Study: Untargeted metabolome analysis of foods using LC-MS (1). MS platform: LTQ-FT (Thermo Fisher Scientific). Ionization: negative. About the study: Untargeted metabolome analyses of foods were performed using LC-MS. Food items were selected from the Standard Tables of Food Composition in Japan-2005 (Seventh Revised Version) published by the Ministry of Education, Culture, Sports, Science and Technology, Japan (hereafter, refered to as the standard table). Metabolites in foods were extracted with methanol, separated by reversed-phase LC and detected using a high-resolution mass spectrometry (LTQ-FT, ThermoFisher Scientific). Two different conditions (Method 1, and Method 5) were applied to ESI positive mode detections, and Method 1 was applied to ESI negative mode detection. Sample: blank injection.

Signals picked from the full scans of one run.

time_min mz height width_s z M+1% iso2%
69.12 789.134 1.4e3 23 - - -
69.12 552.402 1.4e3 17 - - -
69.12 424.928 1.3e3 20 - - -
69.12 394.577 1.0e3 24 - - -
69.12 460.337 8.2e2 23 - - -
69.12 502.184 7.4e2 30 - - -
69.12 325.202 5.3e2 113 - - -
69.17 443.224 7.6e2 27 - - -
69.23 435.242 1.3e3 350 - - -
69.23 417.231 6.0e2 154 - - -
69.29 1381.018 1.0e3 33 - - -
69.34 424.941 9.9e2 37 - - -
69.34 407.284 5.8e2 46 - - -
69.34 502.200 5.8e2 37 - - -
69.45 460.354 6.5e2 33 - - -
69.45 518.341 6.2e2 414 - - -
69.51 325.184 1.2e3 133 - - -
69.51 517.347 7.7e2 434 - - -
69.56 613.807 1.9e3 23 - - -
69.56 443.224 6.4e2 43 - - -
69.62 613.827 9.3e2 26 - - -
69.62 394.601 8.1e2 20 - - -
69.62 552.447 7.5e2 20 - - -
69.62 265.051 6.8e2 20 - - -
69.62 424.961 6.7e2 16 - - -
69.62 789.208 5.9e2 33 - - -
69.67 690.540 1.9e3 23 - - -
69.67 613.817 1.9e3 13 - - -
69.67 789.186 1.4e3 13 - - -
69.67 552.436 1.3e3 20 - - -
69.67 424.952 1.0e3 20 - - -
69.67 394.597 9.4e2 33 - - -
69.67 1104.848 7.4e2 13 - - -
69.67 920.713 7.1e2 13 - - -
69.67 502.215 7.1e2 20 - - -
69.72 613.835 6.6e2 17 - - -
69.72 367.195 5.7e2 76 - - -
69.78 789.166 1.2e3 20 - - -
69.78 390.240 5.2e2 13 - - -
69.84 613.800 1.7e3 16 - - -
